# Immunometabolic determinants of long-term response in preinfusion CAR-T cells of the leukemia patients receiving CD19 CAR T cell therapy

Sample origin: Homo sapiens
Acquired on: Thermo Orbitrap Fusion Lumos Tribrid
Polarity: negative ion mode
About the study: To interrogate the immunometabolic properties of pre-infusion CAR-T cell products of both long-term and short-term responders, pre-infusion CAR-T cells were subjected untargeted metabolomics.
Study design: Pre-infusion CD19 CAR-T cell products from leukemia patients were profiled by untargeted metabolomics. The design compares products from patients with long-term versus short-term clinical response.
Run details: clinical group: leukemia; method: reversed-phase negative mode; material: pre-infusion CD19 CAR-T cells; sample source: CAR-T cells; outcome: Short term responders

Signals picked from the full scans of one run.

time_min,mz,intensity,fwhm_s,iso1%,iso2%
2.00,684.0262,8.2e4,7,26,-
2.00,292.0135,8.0e4,8,-,-
2.00,714.9561,7.4e4,7,73,-
2.00,307.0228,5.5e4,9,-,-
2.00,470.9681,5.1e4,7,-,-
2.00,322.9252,4.6e4,9,-,-
2.00,596.8466,4.5e4,8,-,-
2.01,496.9212,3.2e5,8,38,9
2.01,112.0154,2.9e5,2,-,-
2.01,456.0102,2.6e5,7,-,-
2.01,177.0349,1.8e5,8,10,-
2.01,201.6855,1.6e5,3,-,-
2.01,176.0286,1.3e5,8,-,-
2.01,443.0032,1.3e5,8,-,-
2.01,144.9906,1.2e5,8,-,-
2.01,447.0178,1.1e5,8,14,30
2.01,151.0555,1.0e5,8,-,-
2.01,201.9996,9.9e4,6,-,-
2.01,289.9681,9.8e4,11,21,-
2.01,221.9774,8.3e4,9,-,-
2.01,202.0369,8.2e4,7,-,-
2.01,499.9295,7.4e4,8,-,-
2.01,204.9740,7.3e4,11,-,-
2.01,193.9832,7.0e4,10,-,-
2.01,541.9865,6.3e4,8,-,-
2.01,372.4391,6.2e4,8,28,-
2.01,594.8984,6.2e4,8,27,-
2.01,468.9999,6.1e4,8,-,-
2.01,133.0449,5.3e4,6,-,-
2.01,412.0737,5.0e4,8,-,-
2.01,513.0053,5.0e4,8,-,-
2.01,246.9593,5.0e4,7,-,-
2.01,186.9861,4.8e4,8,-,-
2.01,494.9258,4.5e4,8,-,-
2.02,115.9209,2.8e5,40,11,-
2.02,217.0272,1.4e5,11,-,-
2.02,345.9341,1.3e5,11,-,-
2.02,277.9679,1.1e5,9,-,-
2.02,202.0467,9.0e4,4,-,-
2.02,239.9436,4.8e4,10,-,-
2.03,160.9850,4.9e4,11,-,-
2.03,202.1122,6.3e4,9,-,-
2.03,409.0548,4.5e4,8,-,-
2.04,295.9670,7.3e4,11,-,-
2.04,248.9647,6.7e4,10,-,-
2.05,202.0612,3.2e5,12,-,-
2.05,195.0540,1.9e5,8,-,-
2.05,202.0995,1.6e5,7,-,-
2.05,195.0652,5.8e4,9,-,-
2.06,195.0562,2.3e5,9,-,-
2.06,126.9053,1.8e5,9,-,-
2.06,291.9673,1.8e5,11,-,-
2.06,127.0153,1.3e5,5,-,-
2.06,202.0485,1.0e5,4,-,-
2.06,470.4655,8.2e4,7,-,-
2.06,263.0329,7.6e4,11,-,-
2.06,201.3522,7.3e4,9,-,-
2.06,202.8093,7.0e4,9,-,-
2.06,195.0319,6.8e4,3,-,-
2.06,133.9978,6.4e4,10,-,-
2.06,400.0197,6.3e4,8,-,-
2.06,457.0124,5.7e4,7,33,-
2.07,249.9725,2.9e5,11,8,-
2.07,112.0154,2.8e5,5,-,-
2.07,439.9845,1.4e5,8,21,-
2.07,292.9562,8.5e4,11,-,-
2.07,161.9929,7.7e4,11,-,-
2.07,133.0449,5.6e4,3,-,-
2.07,693.9794,4.9e4,7,-,-
2.08,202.0931,3.1e5,12,-,-
2.08,165.9877,1.9e5,11,-,-
2.08,265.9674,1.1e5,11,-,-
2.08,487.9735,1.0e5,9,-,-
2.08,195.0592,9.2e4,9,-,-
2.08,189.9808,8.4e4,8,-,-
2.08,103.9205,6.4e4,12,-,-
2.08,195.0623,5.4e4,9,-,-
2.08,271.9546,4.9e4,12,-,-
2.09,202.0551,1.8e5,7,-,-
2.10,202.4760,9.8e4,10,-,-
2.10,111.0091,9.4e4,10,-,-
2.12,289.9374,1.3e5,10,-,-
2.12,438.8852,1.1e5,15,-,-
2.13,126.9053,1.8e5,8,-,-
2.13,506.8722,5.4e4,7,29,-
2.13,153.8689,4.7e4,11,-,-
2.15,119.9077,6.8e4,33,-,-
2.17,144.9236,2.4e5,64,-,-
2.17,199.8063,2.2e5,27,-,-
2.17,171.9107,8.0e4,67,-,-
2.17,160.8423,6.7e4,32,-,-
2.17,163.8977,6.2e4,32,-,-
2.18,162.8393,6.6e4,32,-,-
2.18,202.4722,5.2e4,4,-,-
2.19,113.0245,5.0e4,269,-,-
2.19,136.9100,4.6e4,32,-,-
2.21,188.9132,9.1e4,35,-,-
2.25,241.8922,9.0e4,32,-,-
2.25,180.8999,8.2e4,32,-,-
2.26,127.0150,1.4e5,46,-,-
2.26,258.9158,5.0e4,31,-,-
2.30,173.9264,1.8e5,33,-,-
2.30,125.8733,1.8e5,31,-,-
2.30,126.9051,1.7e5,5,-,-
2.30,118.9270,1.2e5,6,-,-
2.30,135.9022,1.1e5,31,-,-
2.30,227.8944,1.1e5,31,-,-
2.30,197.9034,1.1e5,31,-,-
2.30,159.8603,8.0e4,31,-,-
2.30,309.8566,5.9e4,31,-,-
2.30,232.9026,5.9e4,101,-,-
2.30,199.9004,4.4e4,31,-,-
2.31,225.8974,3.5e5,31,-,-
2.32,129.9365,1.3e5,29,-,-
2.32,127.8704,1.1e5,30,-,-
2.32,101.9413,4.8e4,33,-,-
2.32,540.0540,4.7e4,8,24,-
2.33,261.8510,1.6e5,32,-,-
2.33,209.8335,1.1e5,31,-,-
2.36,217.8655,2.5e5,31,-,-
2.36,202.0578,9.8e4,8,-,-
2.37,137.0358,1.1e5,21,-,-
2.39,126.9052,1.8e5,6,-,-
2.39,272.9578,4.8e4,6,-,-
2.40,202.0901,2.1e5,15,-,-
2.41,227.9602,5.2e4,7,-,-
2.42,118.9270,1.1e5,5,-,-
2.42,233.9309,9.3e4,33,-,-
2.42,196.0233,4.5e4,6,-,-
2.43,157.8633,1.2e5,31,-,-
2.43,102.9489,8.3e4,33,-,-
2.44,131.0352,1.0e5,42,-,-
2.48,118.9270,1.1e5,7,-,-
2.48,236.9292,6.7e4,32,-,-
2.51,352.8538,2.1e5,31,-,-
2.51,126.9051,1.7e5,5,-,-
2.51,336.8590,7.4e4,31,-,-
2.51,202.0534,4.9e4,9,-,-
2.54,239.9031,8.1e4,32,-,-
2.55,126.9051,1.9e5,19,-,-
2.55,188.9334,4.5e4,34,-,-
2.56,307.8561,1.6e5,31,-,-
2.56,375.8436,4.5e4,30,-,-
2.57,114.9342,1.6e5,19,-,-
2.57,202.4731,5.8e4,16,-,-
2.58,123.9466,1.2e5,3,-,-
2.61,174.9563,1.7e5,34,-,-
2.61,420.8412,1.0e5,30,-,-
2.61,285.9087,4.6e4,31,-,-
2.62,198.9375,1.0e5,35,-,-
2.63,118.9270,1.1e5,9,-,-
2.66,382.8945,8.2e4,3,-,-
2.67,189.0319,1.5e5,9,-,-
2.67,176.9794,1.4e5,10,-,-
2.67,237.9718,9.0e4,10,-,-
2.68,121.0388,1.4e5,2,-,-
2.68,210.9401,1.1e5,9,-,-
2.68,412.9352,6.7e4,9,-,-
2.68,204.9961,6.4e4,9,-,-
2.68,539.9662,4.5e4,7,-,-
2.68,303.0251,4.5e4,7,-,-
2.68,272.9405,4.5e4,7,-,-
2.69,143.0263,5.3e4,9,-,-
2.70,239.9436,2.9e5,7,-,-
2.70,294.0123,1.5e5,6,-,-
2.70,241.0032,6.2e4,8,-,-
2.71,202.0900,2.1e5,7,-,-
2.71,471.9786,1.2e5,6,26,48
2.71,131.0350,9.9e4,17,-,-
2.71,396.9402,9.6e4,7,-,-
2.71,808.3119,7.9e4,55,-,-
2.71,218.9744,4.9e4,8,-,-
2.71,421.0678,4.4e4,5,-,-
2.72,440.0413,3.1e5,6,16,-
2.72,318.9973,2.7e5,7,-,-
2.72,287.0600,1.9e5,6,9,-
2.72,462.0234,1.7e5,7,44,-
2.72,241.9407,9.9e4,7,-,-
2.72,281.0429,8.8e4,6,11,-
2.72,301.0111,8.7e4,6,-,-
2.72,516.9761,7.2e4,6,21,-
2.72,201.6833,6.9e4,10,-,-
2.72,403.0947,5.6e4,5,-,-
2.72,295.0198,5.3e4,6,29,-
2.72,291.8917,2.0e5,8,16,-
2.72,260.9621,1.5e5,8,-,-
2.72,331.9844,1.4e5,6,-,-
2.72,264.0717,8.2e4,5,-,-
2.72,615.0047,8.2e4,6,52,22
2.72,271.9327,7.7e4,9,-,-
2.72,593.0226,7.2e4,6,23,-
2.72,249.9032,6.4e4,7,-,-
2.72,228.9769,6.1e4,7,-,-
2.72,309.0420,5.7e4,7,-,-
2.72,206.0214,5.5e4,9,-,-
2.72,279.8906,5.2e4,6,-,-
2.73,119.0321,1.4e5,5,-,-
2.73,295.0013,1.3e5,5,-,-
2.73,320.9979,8.9e4,7,-,-
2.73,353.9663,6.4e4,7,-,-
